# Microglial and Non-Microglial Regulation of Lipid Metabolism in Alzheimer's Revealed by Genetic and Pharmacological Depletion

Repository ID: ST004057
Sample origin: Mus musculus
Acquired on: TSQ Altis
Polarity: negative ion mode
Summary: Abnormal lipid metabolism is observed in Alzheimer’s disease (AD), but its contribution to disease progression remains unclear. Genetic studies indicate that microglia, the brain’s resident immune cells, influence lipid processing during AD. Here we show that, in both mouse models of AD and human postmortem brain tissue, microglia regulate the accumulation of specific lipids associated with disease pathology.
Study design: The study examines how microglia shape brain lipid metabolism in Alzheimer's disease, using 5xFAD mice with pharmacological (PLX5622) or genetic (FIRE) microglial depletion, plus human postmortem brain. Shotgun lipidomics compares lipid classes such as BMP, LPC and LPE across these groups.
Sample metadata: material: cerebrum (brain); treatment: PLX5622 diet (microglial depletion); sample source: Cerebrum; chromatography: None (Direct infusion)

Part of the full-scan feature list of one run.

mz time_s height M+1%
973.3 2 2.4e4 -
676.0 2 1.1e4 -
637.7 2 9.6e3 -
880.6 2 3.3e4 -
814.5 2 2.3e4 -
854.3 2 1.5e4 -
894.5 2 1.0e4 -
726.8 3 3.5e4 -
874.5 3 2.1e4 -
763.1 3 2.0e4 -
730.0 3 1.7e4 -
623.3 3 1.7e4 -
706.3 3 1.7e4 -
915.9 3 1.5e4 -
634.1 3 1.3e4 -
925.6 3 1.2e4 -
930.4 3 1.1e4 -
873.0 3 1.1e4 -
725.1 4 2.2e4 -
972.3 4 1.9e4 -
944.6 4 1.8e4 -
977.1 4 1.8e4 -
901.6 4 1.7e4 -
822.3 4 1.4e4 -
601.2 4 1.3e4 57
959.4 4 1.3e4 -
619.8 4 1.2e4 -
675.4 4 1.1e4 -
939.3 4 8.5e3 -
731.2 5 2.3e4 -
823.0 5 2.0e4 54
723.8 5 2.0e4 -
614.3 5 1.6e4 -
860.2 5 1.6e4 -
802.6 5 1.5e4 -
781.8 5 1.3e4 -
734.3 5 1.2e4 -
640.1 5 1.1e4 -
916.4 5 1.1e4 -
760.8 5 9.9e3 -
746.0 6 1.9e4 -
795.1 6 1.9e4 -
749.2 6 1.8e4 -
815.0 6 1.7e4 -
783.4 6 1.3e4 -
933.3 6 1.3e4 -
882.9 6 2.5e4 -
985.0 6 1.2e4 76
982.0 6 7.3e3 -
665.5 7 1.1e4 -
671.4 7 7.3e3 -
719.3 8 1.6e4 -
643.0 8 1.5e4 -
606.9 8 1.1e4 -
893.8 8 8.8e3 -
717.8 9 1.6e4 -
967.2 9 1.5e4 -
936.3 9 1.2e4 -
689.5 9 9.2e3 -
775.8 10 2.2e4 -
995.5 10 1.5e4 -
952.9 10 1.3e4 -
740.9 10 1.2e4 -
679.7 10 2.3e4 -
752.2 10 1.8e4 -
770.9 10 1.5e4 -
974.0 10 1.5e4 -
796.2 10 1.5e4 -
912.8 10 1.4e4 -
702.0 10 1.2e4 -
644.8 10 1.2e4 -
660.7 10 1.1e4 -
646.2 10 1.0e4 -
763.9 10 1.0e4 -
650.3 11 2.2e4 -
626.0 11 2.0e4 -
856.7 11 1.9e4 -
615.7 11 1.4e4 -
670.2 11 1.2e4 -
868.7 11 1.1e4 -
842.3 11 1.1e4 -
934.8 11 6.9e3 -
808.2 12 2.2e4 -
701.0 12 1.4e4 -
736.8 12 1.3e4 -
610.2 12 1.2e4 -
806.0 12 1.2e4 -
976.8 12 1.2e4 -
918.1 12 1.0e4 -
933.1 13 1.8e4 -
983.0 13 1.4e4 -
797.8 13 1.3e4 -
732.7 13 1.1e4 -
998.0 13 9.9e3 -
996.0 13 8.5e3 -
784.9 14 2.4e4 -
750.9 14 2.3e4 -
907.2 14 2.3e4 -
870.4 14 2.0e4 -
965.3 14 1.8e4 -
869.4 14 1.6e4 -
738.9 14 1.6e4 -
859.8 14 1.5e4 -
830.1 14 1.5e4 -
600.8 14 1.3e4 -
942.0 14 1.3e4 -
843.7 14 1.2e4 -
712.3 14 1.1e4 -
655.0 14 1.0e4 -
812.3 14 2.4e4 -
928.8 14 1.9e4 -
902.2 14 1.9e4 76
713.2 14 1.6e4 -
777.0 14 1.5e4 -
893.1 14 1.5e4 -
661.2 14 1.4e4 -
610.0 14 9.7e3 -
753.2 15 1.7e4 -
800.3 15 1.4e4 -
968.4 15 1.4e4 -
694.3 16 1.9e4 -
946.2 16 1.7e4 -
630.1 16 1.0e4 -
940.8 17 2.1e4 -
933.8 17 1.9e4 -
967.0 17 1.9e4 -
727.3 17 1.7e4 -
897.2 17 1.4e4 -
958.3 17 1.4e4 84
716.5 18 5.8e4 -
839.0 18 2.7e4 -
851.2 18 2.7e4 62
906.4 18 2.5e4 -
953.3 18 2.0e4 -
827.4 18 2.0e4 -
672.6 18 1.8e4 -
976.3 18 9.5e3 -
924.5 18 2.6e4 -
967.8 18 2.6e4 -
963.7 18 2.3e4 -
981.0 18 2.3e4 -
943.6 18 2.3e4 -
911.2 18 2.1e4 -
875.2 18 1.8e4 -
661.1 18 1.7e4 -
726.4 19 6.1e4 -
830.5 19 4.3e4 -
887.5 19 4.1e4 -
691.3 19 3.9e4 -
813.3 19 3.1e4 -
611.2 19 3.0e4 -
944.3 19 2.7e4 -
998.4 19 2.4e4 -
645.3 19 2.3e4 -
601.0 19 2.2e4 -
652.2 19 1.8e4 -
899.2 19 1.8e4 -
930.7 19 1.7e4 -
932.2 19 1.5e4 -
635.3 20 3.5e4 -
739.3 20 3.5e4 -
644.4 20 3.3e4 -
904.6 20 3.2e4 -
969.5 20 3.2e4 -
947.6 20 3.0e4 -
928.4 20 2.3e4 -
622.7 20 2.2e4 -
952.4 20 2.2e4 -
872.9 20 2.1e4 -
936.5 20 2.1e4 -
782.6 21 7.5e4 -
625.4 21 4.5e4 51
910.6 21 3.5e4 -
916.7 21 3.3e4 -
949.8 21 3.1e4 -
895.5 21 2.9e4 -
939.9 21 2.8e4 -
912.1 21 2.7e4 78
993.1 21 2.7e4 -
675.2 21 2.7e4 -
926.5 21 2.2e4 -
668.2 21 2.0e4 -
614.2 21 1.9e4 -
901.5 21 1.8e4 -
696.5 22 3.1e4 -
976.6 22 2.8e4 -
618.3 22 2.7e4 -
736.4 22 2.7e4 -
636.2 22 2.7e4 -
707.5 22 2.6e4 -
989.7 22 2.5e4 -
860.6 22 4.6e4 -
882.6 22 3.7e4 -
876.9 22 2.9e4 -
802.2 22 2.8e4 -
988.5 22 2.4e4 -
965.6 22 2.4e4 -
954.5 22 1.8e4 -
776.6 23 2.1e5 45
751.6 23 1.5e5 56
